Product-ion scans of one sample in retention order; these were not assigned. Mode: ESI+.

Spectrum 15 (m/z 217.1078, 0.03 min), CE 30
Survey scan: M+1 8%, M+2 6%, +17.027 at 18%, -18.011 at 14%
<pre>
111.0444 36
155.0702 73
173.0812 48
217.1055 100
</pre>

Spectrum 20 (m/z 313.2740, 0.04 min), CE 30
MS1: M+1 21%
<pre>
57.0706 77
92.1013 88
95.0864 100
95.1046 73
261.1398 79
313.2715 89
</pre>

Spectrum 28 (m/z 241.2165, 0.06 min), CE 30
<pre>
54.9818 9
78.8779 9
92.1050 15
95.0857 16
95.9978 11
98.9758 100
116.9864 49
134.9967 17
140.0020 18
158.0125 24
201.1216 12
</pre>

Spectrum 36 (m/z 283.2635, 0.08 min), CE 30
<pre>
74.0442 73
89.0604 88
92.1022 100
95.0859 84
132.9565 74
283.2628 77
</pre>

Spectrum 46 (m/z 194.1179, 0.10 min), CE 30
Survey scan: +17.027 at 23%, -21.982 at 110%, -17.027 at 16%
<pre>
58.0661 17
91.9182 11
92.1024 15
116.1291 12
135.0446 32
194.1177 100
</pre>

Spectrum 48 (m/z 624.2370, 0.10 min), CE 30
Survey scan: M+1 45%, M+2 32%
<pre>
51.0390 60
239.0948 100
273.3327 89
397.2363 85
</pre>

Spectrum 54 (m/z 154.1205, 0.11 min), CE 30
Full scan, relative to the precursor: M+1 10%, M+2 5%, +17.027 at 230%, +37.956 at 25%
<pre>
54.9500 12
58.0660 17
59.0739 17
72.0818 24
84.0460 17
111.0657 32
125.0817 15
154.1227 100
</pre>

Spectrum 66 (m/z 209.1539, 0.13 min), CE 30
<pre>
53.0558 2
104.8995 3
135.0802 17
149.0236 100
149.0957 3
209.1536 6
</pre>

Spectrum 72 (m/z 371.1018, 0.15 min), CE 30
<pre>
53.0271 56
59.0612 59
73.0476 59
129.0546 84
178.0809 63
285.0108 100
</pre>

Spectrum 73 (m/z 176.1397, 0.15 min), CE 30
<pre>
98.9759 28
103.0563 26
103.1046 29
116.9722 40
118.0867 100
</pre>

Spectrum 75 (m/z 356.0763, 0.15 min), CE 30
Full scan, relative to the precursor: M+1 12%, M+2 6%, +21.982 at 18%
<pre>
53.8898 71
67.5347 89
70.3786 76
78.4440 84
151.1929 93
180.6137 88
227.3687 100
272.4708 97
</pre>

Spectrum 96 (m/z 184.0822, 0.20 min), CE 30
<pre>
82.9458 2
86.0974 6
92.1042 3
124.9378 34
125.0003 2
142.9483 100
</pre>

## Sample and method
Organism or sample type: Homo sapiens
MS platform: Thermo Q Exactive Orbitrap
Sample: method: positive ion mode, C18 reversed phase; material: melanoma cells; strain: A375; extract: methanol; chromatography: Reversed phase; Phenomenex Kinetex C18 (30 x 2.1mm,1.7 um)
Project: Ranolazine induced metabolic rewiring improves melanoma responses to targeted therapy and immunotherapy - lipidomics
